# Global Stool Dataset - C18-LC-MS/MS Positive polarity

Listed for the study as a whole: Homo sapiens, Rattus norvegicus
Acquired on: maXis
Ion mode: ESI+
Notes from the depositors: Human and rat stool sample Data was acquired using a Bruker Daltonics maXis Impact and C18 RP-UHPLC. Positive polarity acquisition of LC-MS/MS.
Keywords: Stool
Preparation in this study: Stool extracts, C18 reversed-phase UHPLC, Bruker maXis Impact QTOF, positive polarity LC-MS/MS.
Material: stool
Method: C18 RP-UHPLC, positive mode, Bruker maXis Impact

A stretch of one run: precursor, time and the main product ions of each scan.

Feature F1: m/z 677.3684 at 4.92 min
strong (>30%): 677.363 674.859
medium (5-30%): 133.085 674.357 180.101 349.177 261.129 301.156 181.102 675.359 177.114 201.115 221.142 652.338 397.141 287.149 233.160 481.256 437.231 260.135 338.656 366.247 377.207 440.754 199.182 419.237 675.085 303.169

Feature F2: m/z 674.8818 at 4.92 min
strong (>30%): 180.099 133.085 173.079 301.150 217.107 349.181 199.089 297.131 343.172 393.205 111.044 332.132 374.079 481.272 660.105 401.204 345.134 134.092 305.155 262.082 307.171 312.078 273.157 303.184 320.156 437.237 340.014 395.693

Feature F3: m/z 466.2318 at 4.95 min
strong (>30%): 344.172
medium (5-30%): 345.176 285.158 343.163 466.237 286.163 156.078 110.070
weak (<5%): 271.141 212.130 211.124 335.164 166.085

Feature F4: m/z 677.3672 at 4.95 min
strong (>30%): 677.367
medium (5-30%): 674.353 675.363 674.847 231.168 201.115 129.099 180.095 293.156 525.284 305.172 166.086 243.118 258.103 133.086 109.059 199.093 263.141 473.291 482.263 437.240 481.264 301.153 349.180 521.692 307.070 574.772 616.658

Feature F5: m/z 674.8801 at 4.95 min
strong (>30%): 481.266 301.150 437.231 120.082 525.292 349.176 136.073 180.099 166.090 467.308 133.084 393.203 394.211 217.129 586.993 427.049 190.052 609.299 173.079 257.137 581.980 303.043 409.436 207.126 294.150 551.704 315.151 673.234

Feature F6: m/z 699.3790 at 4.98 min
strong (>30%): 699.378 696.370
medium (5-30%): 133.084 696.881 697.376 110.072 229.152 697.869 393.228 305.156 375.205 393.200 177.111 465.225 166.088 349.185 242.111 261.131 482.275 438.244 404.068 437.228 608.830 159.108 591.296 357.165 240.854 521.251

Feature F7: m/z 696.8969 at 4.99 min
strong (>30%): 133.087 331.174 244.091 305.155 287.146 166.088 144.077 177.108 324.146 507.282 674.857 155.070 575.272 437.232 474.083 281.085 243.122 662.431 629.993 177.134 254.076 261.123 349.178 613.346 669.140 695.332 417.146 166.061

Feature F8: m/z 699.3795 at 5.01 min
strong (>30%): 699.378 696.370 697.370 696.880
medium (5-30%): 481.265 111.046 133.086 166.089 305.158 505.533 283.181 261.133 155.069 319.162 249.158 409.054 254.162 199.094 151.049 525.277 432.067 134.086 177.110 289.221 369.121 431.158 421.228 548.245

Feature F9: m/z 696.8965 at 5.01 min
strong (>30%): 133.085 177.113 481.259 305.156 437.229 525.291 261.130 349.184 613.341 279.168 137.058 203.031 288.148 244.097 569.303 477.221 569.351 295.140 201.122 419.229 287.139 258.119 622.028 329.158 383.378 199.097 614.340 174.084

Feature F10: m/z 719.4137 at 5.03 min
strong (>30%): 133.086 265.160 349.185 393.210 525.286 481.263 437.236 186.132 155.071 258.122 569.316 343.198 434.214 553.285 305.155 496.063 120.078 130.083 401.215 618.323 177.114 287.153 306.162 551.305 175.097 657.274 559.096 229.158

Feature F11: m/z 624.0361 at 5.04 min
strong (>30%): 622.029
medium (5-30%): 540.005 558.016
weak (<5%): 477.990 393.970 455.985

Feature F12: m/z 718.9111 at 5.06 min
strong (>30%): 133.086 177.111 221.138 344.166 200.101 233.176 265.160 188.100 471.248 393.204 299.138 487.652 120.078 175.094 383.177 260.254 482.257 201.118 215.147 199.096 349.184 151.105 180.095 463.253 276.009 307.018 305.151 137.054
